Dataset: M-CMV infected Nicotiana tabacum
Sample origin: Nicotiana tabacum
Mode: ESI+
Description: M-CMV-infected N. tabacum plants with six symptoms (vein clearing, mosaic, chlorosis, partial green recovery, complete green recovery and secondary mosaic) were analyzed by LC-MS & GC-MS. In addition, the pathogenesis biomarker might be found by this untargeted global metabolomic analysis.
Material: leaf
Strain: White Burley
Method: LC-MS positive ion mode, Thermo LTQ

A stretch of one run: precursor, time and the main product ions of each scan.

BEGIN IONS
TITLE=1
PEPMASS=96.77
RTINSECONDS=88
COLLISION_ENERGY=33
95.79 35
96.93 100
END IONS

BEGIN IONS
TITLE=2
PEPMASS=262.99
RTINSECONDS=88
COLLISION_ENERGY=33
85.87 8
132.02 100
139.13 1
165.05 2
172.96 16
176.06 1
182.04 8
183.15 1
185.04 1
187.10 16
213.03 4
216.02 57
217.00 10
218.09 1
230.90 35
234.23 1
235.35 1
244.19 3
245.21 14
246.14 2
248.27 1
249.03 9
END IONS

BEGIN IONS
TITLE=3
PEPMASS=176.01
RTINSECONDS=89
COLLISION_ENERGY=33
130.01 100
131.97 1
134.09 1
157.04 2
158.00 4
158.98 5
END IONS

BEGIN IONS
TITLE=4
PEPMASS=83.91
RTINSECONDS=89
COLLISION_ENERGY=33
83.86 100
END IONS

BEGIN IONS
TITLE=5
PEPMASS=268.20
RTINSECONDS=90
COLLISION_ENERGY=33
88.87 2
135.99 100
137.05 4
150.06 6
250.43 2
END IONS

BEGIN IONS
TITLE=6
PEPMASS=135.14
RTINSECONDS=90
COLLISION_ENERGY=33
88.87 100
134.93 3
END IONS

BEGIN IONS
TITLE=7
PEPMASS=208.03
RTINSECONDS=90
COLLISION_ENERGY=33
88.96 7
122.92 1
131.96 1
133.01 4
134.13 6
135.07 100
137.12 1
146.04 7
147.02 2
148.92 8
150.89 2
158.09 1
160.94 3
162.09 1
163.14 2
165.19 1
172.08 2
175.12 3
176.08 6
177.14 1
178.96 2
180.08 2
181.06 2
189.03 31
190.12 10
191.16 5
192.03 2
END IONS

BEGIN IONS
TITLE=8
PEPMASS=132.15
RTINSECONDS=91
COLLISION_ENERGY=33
85.86 100
131.94 4
END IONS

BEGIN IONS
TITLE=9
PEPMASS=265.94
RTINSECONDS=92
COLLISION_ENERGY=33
85.93 3
88.98 4
132.08 52
133.04 3
133.95 3
135.12 45
136.06 3
160.68 5
175.91 45
187.11 2
188.22 3
190.11 51
201.90 3
203.70 3
216.01 3
219.14 6
220.10 20
221.14 4
233.18 6
234.08 100
238.22 7
247.18 35
248.08 14
249.10 11
251.01 18
252.00 16
257.12 3
257.82 3
END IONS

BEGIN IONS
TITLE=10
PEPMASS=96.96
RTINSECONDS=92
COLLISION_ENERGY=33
95.94 62
96.87 100
END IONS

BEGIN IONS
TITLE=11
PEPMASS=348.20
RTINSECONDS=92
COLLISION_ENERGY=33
118.95 4
135.86 100
137.01 5
151.02 1
151.97 1
153.09 2
185.08 1
213.06 9
250.26 1
268.14 5
312.53 2
329.52 3
330.17 28
331.16 4
END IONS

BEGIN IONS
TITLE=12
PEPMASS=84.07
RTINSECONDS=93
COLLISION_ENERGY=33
83.88 100
END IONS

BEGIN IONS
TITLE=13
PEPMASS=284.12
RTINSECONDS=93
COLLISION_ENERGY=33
152.01 100
END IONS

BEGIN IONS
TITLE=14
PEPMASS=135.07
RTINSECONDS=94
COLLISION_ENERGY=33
89.00 100
135.03 7
END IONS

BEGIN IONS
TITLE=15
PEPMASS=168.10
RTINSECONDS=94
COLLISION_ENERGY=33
83.86 2
120.90 6
121.99 5
123.04 1
134.99 6
138.92 3
140.04 2
149.04 5
150.22 14
151.07 100
END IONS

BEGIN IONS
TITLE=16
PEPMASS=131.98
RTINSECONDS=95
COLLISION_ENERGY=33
84.90 2
85.95 100
103.80 1
112.87 5
113.94 5
114.92 2
130.00 1
131.96 40
END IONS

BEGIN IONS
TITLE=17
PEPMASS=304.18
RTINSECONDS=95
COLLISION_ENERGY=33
110.96 1
199.13 16
248.32 1
285.31 6
286.90 100
294.40 1
END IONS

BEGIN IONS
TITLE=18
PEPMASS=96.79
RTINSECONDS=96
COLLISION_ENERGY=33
95.86 100
96.80 91
END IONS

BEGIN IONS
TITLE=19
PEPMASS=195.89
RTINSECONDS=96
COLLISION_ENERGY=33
133.10 1
160.90 1
163.10 11
163.95 100
167.15 1
177.04 5
178.05 5
179.09 4
181.63 5
185.90 2
END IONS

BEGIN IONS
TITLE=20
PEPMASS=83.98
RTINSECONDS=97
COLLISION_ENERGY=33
82.93 2
83.86 100
END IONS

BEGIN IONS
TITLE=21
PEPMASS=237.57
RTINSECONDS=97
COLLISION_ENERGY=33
71.97 31
72.99 2
83.95 4
85.94 3
129.10 4
129.97 5
146.07 3
147.16 19
148.11 1
163.01 2
176.83 1
185.13 58
186.12 7
212.98 100
214.10 10
219.01 1
219.72 4
220.48 2
221.28 1
226.14 6
227.41 1
228.91 4
END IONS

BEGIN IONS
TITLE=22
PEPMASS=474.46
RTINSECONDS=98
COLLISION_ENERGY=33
146.93 10
184.41 1
185.11 1
198.03 1
208.16 1
209.19 6
213.09 8
226.19 24
227.16 3
244.12 16
245.15 12
246.20 1
262.15 100
263.34 11
328.15 12
329.32 2
346.12 1
357.40 1
375.29 16
376.38 3
438.56 2
439.44 6
440.41 1
456.48 8
457.51 3
END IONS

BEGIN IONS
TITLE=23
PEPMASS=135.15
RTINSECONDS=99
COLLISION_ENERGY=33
88.97 100
106.98 1
135.02 11
END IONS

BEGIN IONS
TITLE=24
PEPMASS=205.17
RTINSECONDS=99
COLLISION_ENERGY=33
94.73 1
109.02 2
121.02 1
134.93 2
148.96 13
158.12 3
159.11 2
163.14 1
169.01 7
170.02 25
171.82 1
173.23 2
173.97 7
176.15 1
177.18 1
186.00 36
187.09 100
188.01 8
END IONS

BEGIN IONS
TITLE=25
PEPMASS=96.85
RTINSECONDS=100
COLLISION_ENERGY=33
68.95 1
96.87 100
END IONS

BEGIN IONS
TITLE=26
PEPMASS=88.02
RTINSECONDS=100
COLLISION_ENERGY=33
71.03 1
87.89 100
END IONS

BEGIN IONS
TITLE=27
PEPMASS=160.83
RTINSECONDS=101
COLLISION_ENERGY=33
85.90 1
86.92 2
88.05 22
105.90 8
106.86 28
113.91 1
114.92 2
117.01 2
118.01 3
119.10 1
128.15 1
129.02 6
129.96 4
132.01 10
133.05 3
142.08 6
143.15 19
143.98 100
145.99 4
161.01 15
END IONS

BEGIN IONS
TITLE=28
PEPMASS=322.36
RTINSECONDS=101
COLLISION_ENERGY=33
112.00 3
113.01 1
129.00 3
140.99 2
142.07 3
144.99 1
146.23 8
155.10 12
156.14 1
157.12 3
172.10 2
175.01 1
177.03 12
234.16 22
235.21 3
248.22 26
249.28 4
251.29 3
265.09 10
266.18 1
304.33 10
305.29 100
306.29 16
END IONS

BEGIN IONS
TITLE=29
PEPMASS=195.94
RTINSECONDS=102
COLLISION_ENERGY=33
89.08 2
149.21 1
150.11 1
163.04 11
163.85 100
167.01 2
177.17 6
178.13 9
179.13 3
181.32 2
181.94 4
END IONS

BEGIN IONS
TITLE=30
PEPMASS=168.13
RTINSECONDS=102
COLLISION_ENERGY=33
120.92 1
122.11 1
134.95 2
149.06 1
151.01 100
END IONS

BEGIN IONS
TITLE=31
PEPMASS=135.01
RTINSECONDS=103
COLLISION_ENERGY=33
89.03 100
106.89 2
117.01 1
135.19 21
END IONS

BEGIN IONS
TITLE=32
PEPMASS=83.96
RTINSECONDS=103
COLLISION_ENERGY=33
83.98 100
END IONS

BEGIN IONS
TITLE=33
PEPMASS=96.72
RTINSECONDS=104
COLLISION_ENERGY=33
95.85 41
96.98 100
END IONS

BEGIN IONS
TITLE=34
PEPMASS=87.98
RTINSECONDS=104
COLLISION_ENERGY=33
71.02 1
88.12 100
END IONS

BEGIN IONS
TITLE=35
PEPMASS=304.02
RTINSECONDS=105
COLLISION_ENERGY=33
110.96 2
198.98 19
228.02 4
285.25 4
286.14 7
286.84 100
END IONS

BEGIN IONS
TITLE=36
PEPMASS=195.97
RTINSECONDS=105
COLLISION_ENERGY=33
150.11 1
153.00 5
162.95 8
163.90 100
167.05 1
177.19 5
178.12 4
179.10 3
181.74 4
END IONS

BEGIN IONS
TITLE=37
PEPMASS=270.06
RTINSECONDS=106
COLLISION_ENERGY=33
251.43 3
252.89 100
END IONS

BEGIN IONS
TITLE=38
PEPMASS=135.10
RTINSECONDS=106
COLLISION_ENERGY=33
88.89 100
107.08 2
115.99 1
117.00 1
135.02 18
END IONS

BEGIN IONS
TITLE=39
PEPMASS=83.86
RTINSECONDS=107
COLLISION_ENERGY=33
83.89 100
END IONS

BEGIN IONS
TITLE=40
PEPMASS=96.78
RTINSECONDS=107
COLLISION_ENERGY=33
69.07 1
96.85 100
END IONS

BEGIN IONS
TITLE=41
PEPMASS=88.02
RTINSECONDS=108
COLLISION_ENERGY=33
86.97 7
87.88 100
END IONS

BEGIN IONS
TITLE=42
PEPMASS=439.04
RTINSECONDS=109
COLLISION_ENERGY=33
173.94 10
220.07 100
END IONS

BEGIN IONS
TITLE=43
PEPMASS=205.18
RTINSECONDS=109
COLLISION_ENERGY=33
109.07 2
134.88 2
149.02 15
159.12 2
160.18 1
163.05 1
169.25 12
169.99 23
172.07 2
173.82 6
176.03 1
177.09 2
185.94 41
187.03 100
188.00 10
END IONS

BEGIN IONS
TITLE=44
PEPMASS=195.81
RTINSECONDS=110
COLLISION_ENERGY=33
89.00 1
135.12 1
163.14 19
163.88 100
167.19 1
177.02 5
177.97 6
179.05 4
181.18 2
181.90 4
END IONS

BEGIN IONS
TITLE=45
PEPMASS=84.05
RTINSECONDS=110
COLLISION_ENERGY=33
83.02 2
83.89 100
END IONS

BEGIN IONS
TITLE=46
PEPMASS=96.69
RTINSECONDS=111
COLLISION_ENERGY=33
68.92 1
96.95 100
END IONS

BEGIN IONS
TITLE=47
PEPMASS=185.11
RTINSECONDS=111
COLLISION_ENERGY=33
109.89 4
134.07 100
138.07 2
139.04 2
149.06 2
156.94 2
166.02 6
166.95 16
168.01 5
END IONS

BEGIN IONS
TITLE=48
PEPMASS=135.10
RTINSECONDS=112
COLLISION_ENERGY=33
88.04 3
88.97 100
106.91 3
115.79 2
116.92 1
134.97 21
END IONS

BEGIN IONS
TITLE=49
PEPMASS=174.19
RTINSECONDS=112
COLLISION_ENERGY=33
126.18 11
127.12 61
128.07 100
154.95 2
156.05 4
157.05 6
END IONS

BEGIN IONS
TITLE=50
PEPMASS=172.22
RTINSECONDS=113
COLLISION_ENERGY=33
124.02 5
124.98 35
126.00 100
127.04 95
154.08 3
155.01 6
156.07 4
END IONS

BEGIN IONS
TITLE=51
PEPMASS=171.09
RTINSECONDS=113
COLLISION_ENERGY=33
123.90 23
125.07 100
125.99 92
152.45 1
153.15 2
154.08 6
155.03 3
END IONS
